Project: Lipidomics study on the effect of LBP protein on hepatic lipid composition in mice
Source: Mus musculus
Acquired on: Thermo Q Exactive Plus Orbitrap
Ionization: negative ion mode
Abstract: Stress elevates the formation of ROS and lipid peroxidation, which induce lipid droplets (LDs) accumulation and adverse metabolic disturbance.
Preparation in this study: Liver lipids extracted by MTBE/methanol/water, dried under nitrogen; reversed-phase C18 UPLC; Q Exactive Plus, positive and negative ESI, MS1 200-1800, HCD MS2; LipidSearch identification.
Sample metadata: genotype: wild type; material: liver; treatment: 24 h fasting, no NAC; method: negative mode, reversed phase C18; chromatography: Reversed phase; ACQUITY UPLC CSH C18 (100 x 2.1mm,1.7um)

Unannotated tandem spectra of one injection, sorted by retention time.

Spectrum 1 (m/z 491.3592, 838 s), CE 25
{110.9424, 91} {121.9705, 89} {126.0574, 100} {279.1073, 86} {454.8567, 96}

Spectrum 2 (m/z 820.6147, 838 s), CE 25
{115.9195, 100} {126.0631, 28} {158.9744, 84} {301.2257, 90} {365.3622, 28} {565.5265, 28}

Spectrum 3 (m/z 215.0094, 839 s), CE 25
{214.9598, 1} {215.0092, 100} {215.0479, 1} {215.0574, 1} {215.1271, 1}

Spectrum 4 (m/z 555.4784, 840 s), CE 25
{198.0318, 2} {301.2116, 5} {304.1829, 2} {305.3179, 2} {555.4783, 100}

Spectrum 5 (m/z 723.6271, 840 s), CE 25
{87.0079, 10} {111.9550, 8} {115.9198, 89} {116.9279, 12} {152.9943, 19} {283.2645, 39} {301.2143, 20} {383.1898, 98} {383.2415, 14} {399.1829, 12} {419.2555, 9} {439.2169, 100} {620.0011, 10}

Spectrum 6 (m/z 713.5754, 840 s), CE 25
{268.2307, 9} {283.2639, 100} {284.2686, 7} {301.2128, 12} {301.2446, 8} {401.3029, 9} {419.8005, 8} {667.6416, 26}

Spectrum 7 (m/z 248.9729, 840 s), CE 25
{112.9845, 14} {152.9770, 1} {154.9728, 5} {248.9727, 100}

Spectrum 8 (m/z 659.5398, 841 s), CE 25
{87.6557, 56} {100.3385, 44} {301.2072, 100} {301.2408, 52} {337.6138, 50} {411.6290, 58}

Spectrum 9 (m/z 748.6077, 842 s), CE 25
{112.9845, 100} {301.2244, 16} {324.8949, 4} {362.4144, 4} {478.8130, 4}

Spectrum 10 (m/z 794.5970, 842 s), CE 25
{100.9322, 12} {115.9198, 100} {119.0563, 10} {158.9743, 85} {283.2652, 12} {301.2272, 14} {303.2321, 15} {373.2378, 10} {714.4180, 11} {779.5973, 14} {794.6030, 17}

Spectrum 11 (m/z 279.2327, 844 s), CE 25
{161.0496, 2} {279.2326, 100}

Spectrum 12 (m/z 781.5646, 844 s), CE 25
{112.9844, 100} {118.9296, 14} {130.8792, 14} {158.8932, 20} {206.9442, 16} {217.1410, 15} {298.6985, 15} {745.9522, 16} {766.5844, 21}

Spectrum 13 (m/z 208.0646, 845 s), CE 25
{93.0329, 1} {93.1287, 2} {145.1862, 2} {146.8426, 2} {164.0712, 2} {164.1073, 3} {208.0642, 100}

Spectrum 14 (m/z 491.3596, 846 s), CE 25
{77.2132, 100} {91.8849, 98} {229.8551, 100} {328.4313, 92}

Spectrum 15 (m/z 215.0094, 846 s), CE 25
{214.9599, 1} {215.0091, 100} {215.0483, 1} {215.0580, 1} {215.1274, 1}

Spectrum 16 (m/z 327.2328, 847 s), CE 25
{110.9515, 20} {146.9382, 20} {190.9282, 26} {204.7603, 14} {281.2507, 18} {283.2419, 62} {301.2060, 33} {327.2297, 100}

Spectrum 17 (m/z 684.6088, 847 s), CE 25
{189.0880, 50} {201.9341, 37} {301.2150, 100} {530.3647, 42} {573.8920, 39}

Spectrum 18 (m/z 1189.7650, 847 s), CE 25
{78.9579, 17} {98.1110, 10} {106.9195, 11} {140.0733, 10} {152.9953, 100} {279.2334, 31} {281.2465, 21} {345.4056, 11} {419.2568, 13} {433.2350, 21} {435.2492, 11} {697.4752, 13} {1041.0671, 11} {1189.7655, 57}

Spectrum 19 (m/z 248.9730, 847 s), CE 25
{112.9845, 8} {154.9728, 3} {248.9728, 100}

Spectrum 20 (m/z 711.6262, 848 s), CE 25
{101.8683, 34} {110.9480, 46} {144.8646, 37} {234.0520, 38} {261.2269, 31} {274.8258, 36} {301.1996, 69} {301.2389, 56} {474.1068, 35} {516.3914, 35} {541.4247, 37} {650.3432, 34} {675.1572, 43} {711.6337, 100}

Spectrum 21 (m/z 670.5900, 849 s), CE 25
{89.9098, 26} {91.2829, 25} {184.8468, 25} {301.2220, 100}

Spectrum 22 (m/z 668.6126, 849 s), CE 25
{115.0305, 42} {168.0670, 47} {186.8101, 42} {235.0474, 39} {301.2085, 100} {301.2415, 46} {544.9732, 47} {622.6077, 67}

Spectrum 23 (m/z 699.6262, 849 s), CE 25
{77.0939, 26} {113.1344, 29} {301.2270, 100} {401.0824, 33} {507.7508, 28} {663.9202, 34}

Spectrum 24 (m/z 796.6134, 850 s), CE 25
{100.9324, 11} {115.9196, 100} {124.1060, 4} {138.9235, 4} {148.1361, 4} {158.9746, 74} {236.9254, 4} {259.8748, 5} {301.2422, 7} {569.8226, 4} {754.1869, 5}

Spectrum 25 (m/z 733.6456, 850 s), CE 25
{83.0240, 27} {84.0080, 100} {174.9136, 16} {301.2221, 19} {309.0594, 17} {422.0036, 14} {648.6318, 51} {670.7692, 16}

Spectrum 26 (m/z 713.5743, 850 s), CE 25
{120.9315, 27} {282.2759, 32} {560.4963, 31} {667.6456, 100}

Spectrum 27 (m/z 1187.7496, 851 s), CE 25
{78.9579, 22} {152.9949, 100} {229.1345, 9} {279.2328, 56} {281.2483, 15} {415.2260, 25} {433.2379, 36} {435.2552, 10} {695.4604, 10} {697.4810, 22} {758.5984, 8} {786.3593, 8} {873.0116, 8} {950.6120, 9} {1187.7550, 72}

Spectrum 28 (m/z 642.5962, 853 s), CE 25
{77.9336, 53} {110.9491, 57} {111.1344, 46} {178.1637, 54} {178.8930, 48} {223.9512, 50} {282.3384, 45} {301.2065, 96} {301.2394, 100} {320.7801, 52} {343.1086, 48} {426.7071, 64} {548.4586, 52}

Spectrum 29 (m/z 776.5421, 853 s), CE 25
{112.9851, 13} {126.9040, 100} {139.0063, 14} {264.2057, 11} {301.2260, 26}

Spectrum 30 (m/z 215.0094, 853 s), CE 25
{215.0092, 100} {215.0586, 1} {215.1276, 1}

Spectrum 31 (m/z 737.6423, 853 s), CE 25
{87.0073, 39} {301.2356, 100} {413.2220, 41} {452.7703, 39}

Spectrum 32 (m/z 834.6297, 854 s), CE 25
{75.8986, 3} {78.9579, 5} {99.9245, 4} {100.9330, 5} {115.9197, 100} {152.9952, 11} {158.9746, 70} {172.8566, 3} {283.2647, 33} {301.2326, 8} {303.2334, 16} {327.2308, 6} {381.1352, 4} {419.2558, 20} {437.2674, 8} {747.4977, 21} {766.5428, 12}

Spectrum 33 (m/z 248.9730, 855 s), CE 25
{112.9846, 6} {154.9731, 2} {248.9729, 100}

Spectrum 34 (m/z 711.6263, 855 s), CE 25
{129.7728, 37} {144.9117, 37} {293.4471, 39} {301.2176, 100} {329.6435, 35} {523.6600, 34}

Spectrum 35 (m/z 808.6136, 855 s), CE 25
{100.9325, 7} {115.9196, 100} {158.9746, 73} {301.2078, 3} {301.2444, 2}

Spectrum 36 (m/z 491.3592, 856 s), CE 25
{85.8942, 74} {107.0429, 77} {301.2249, 100} {359.7974, 88}

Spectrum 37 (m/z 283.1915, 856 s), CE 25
{80.8923, 10} {185.0845, 10} {265.1805, 26} {283.1952, 100}

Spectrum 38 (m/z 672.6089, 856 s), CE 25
{112.9843, 100} {253.0754, 71} {260.7939, 63} {301.2010, 81} {301.2331, 91} {412.9578, 59} {527.0285, 77} {576.4346, 63} {590.1431, 74}

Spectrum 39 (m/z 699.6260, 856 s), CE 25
{98.0173, 32} {160.1805, 39} {301.1987, 57} {301.2340, 100}

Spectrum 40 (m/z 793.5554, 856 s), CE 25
{103.9187, 20} {361.7555, 14} {396.1830, 14} {509.3132, 17} {733.5275, 18} {747.5425, 43} {775.4984, 22} {793.5499, 100}

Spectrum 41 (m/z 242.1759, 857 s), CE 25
{110.8683, 6} {168.0802, 7} {174.9555, 16} {225.1484, 14} {242.1754, 100}

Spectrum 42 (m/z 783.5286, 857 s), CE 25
{103.9193, 41} {109.8901, 14} {149.9043, 13} {298.0571, 17} {301.2368, 27} {417.4565, 14} {503.2839, 23} {611.7265, 12} {720.9081, 15} {737.5168, 19} {738.5277, 21} {783.5261, 100}

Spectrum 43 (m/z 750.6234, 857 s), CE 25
{99.0076, 38} {101.0233, 62} {112.9844, 91} {284.0268, 29} {301.2334, 100} {381.2356, 27} {445.3842, 28} {465.8481, 27} {565.3653, 30} {732.5484, 42}

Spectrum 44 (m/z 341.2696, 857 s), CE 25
{75.0076, 100} {135.1637, 24} {156.1581, 23} {228.2400, 26} {239.0414, 79} {281.0883, 55} {283.2624, 37} {297.2440, 92} {299.0992, 23} {341.2726, 38}

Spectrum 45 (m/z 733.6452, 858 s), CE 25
{80.9156, 3} {82.9529, 6} {83.0239, 22} {84.0080, 100} {183.7762, 3} {230.0877, 6} {263.2383, 3} {392.3876, 6} {648.6304, 36}

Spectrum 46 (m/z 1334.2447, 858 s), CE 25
{221.1804, 28} {269.2647, 25} {301.2323, 100} {684.6043, 79} {806.9449, 29} {949.1878, 28}

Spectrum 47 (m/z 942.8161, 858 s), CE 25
{87.0028, 3} {127.8510, 4} {182.7819, 3} {220.1467, 8} {221.1544, 69} {236.1050, 100} {293.1763, 100} {301.2148, 11} {335.1186, 3} {403.2525, 4}

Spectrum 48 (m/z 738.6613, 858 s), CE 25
{87.0076, 6} {88.0031, 9} {89.0233, 100} {230.0020, 3} {255.2332, 9} {303.2336, 12} {340.9585, 2}

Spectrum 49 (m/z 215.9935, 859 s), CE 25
{144.0083, 2} {215.9931, 100}

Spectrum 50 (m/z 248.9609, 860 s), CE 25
{112.9846, 100}

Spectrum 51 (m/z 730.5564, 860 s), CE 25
{78.9178, 11} {80.9157, 100} {730.5587, 3}

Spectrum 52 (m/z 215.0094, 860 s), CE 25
{214.9601, 1} {215.0094, 100} {215.1269, 1}

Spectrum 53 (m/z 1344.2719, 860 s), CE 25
{110.9112, 6} {301.2124, 18} {392.3876, 6} {648.6307, 95} {649.6339, 100} {697.4824, 6} {797.0219, 6} {961.1423, 6}

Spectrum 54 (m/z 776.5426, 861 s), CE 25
{126.9040, 100} {126.9346, 2} {127.0387, 4} {301.2177, 6}

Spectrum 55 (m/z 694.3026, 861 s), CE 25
{237.2223, 3} {263.2384, 4} {301.2238, 2} {349.3493, 2} {366.3749, 3} {367.3560, 3} {392.3899, 13} {408.3824, 2} {616.6059, 3} {618.6219, 5} {648.6307, 100}

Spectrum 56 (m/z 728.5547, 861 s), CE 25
{78.9177, 100} {301.2104, 3}

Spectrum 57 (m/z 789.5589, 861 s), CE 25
{96.9589, 11} {99.9250, 6} {139.0062, 53} {212.0201, 4} {281.2468, 4} {420.1862, 4} {491.3113, 4} {505.3235, 9} {523.3315, 11} {743.5524, 100} {761.5687, 5}

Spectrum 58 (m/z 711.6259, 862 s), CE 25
{88.9574, 60} {168.0667, 73} {279.8239, 59} {301.2386, 100}

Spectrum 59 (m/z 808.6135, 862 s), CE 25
{99.9247, 3} {100.9326, 11} {115.9197, 100} {116.9276, 2} {158.9746, 77}

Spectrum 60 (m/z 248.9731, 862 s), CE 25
{112.9846, 9} {248.9729, 100}

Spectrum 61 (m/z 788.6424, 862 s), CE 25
{96.9589, 18} {112.9843, 5} {139.0060, 100} {164.9919, 3} {257.2541, 4} {281.2480, 8} {301.2273, 11} {327.2331, 9} {419.2565, 5} {561.4526, 4} {701.5086, 6} {762.7176, 4} {770.5101, 6}

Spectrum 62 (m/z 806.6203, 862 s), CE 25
{113.0599, 7} {113.9253, 100} {156.9800, 86} {157.0494, 8} {157.0876, 6} {158.8923, 15} {255.2336, 16} {301.2346, 18} {303.2337, 9} {628.5223, 11} {746.5691, 8} {760.6108, 9}

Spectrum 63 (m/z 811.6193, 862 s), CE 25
{115.9196, 100} {116.9201, 52} {117.9177, 66} {152.9946, 58} {158.9746, 68} {159.9753, 50} {160.9739, 52} {162.8929, 24} {198.0754, 13} {213.8037, 13} {283.2638, 58} {284.2671, 40} {301.2175, 20} {303.2348, 22} {304.2336, 14} {419.2570, 44} {420.2585, 30} {438.2728, 22} {724.5036, 57} {743.5555, 27}
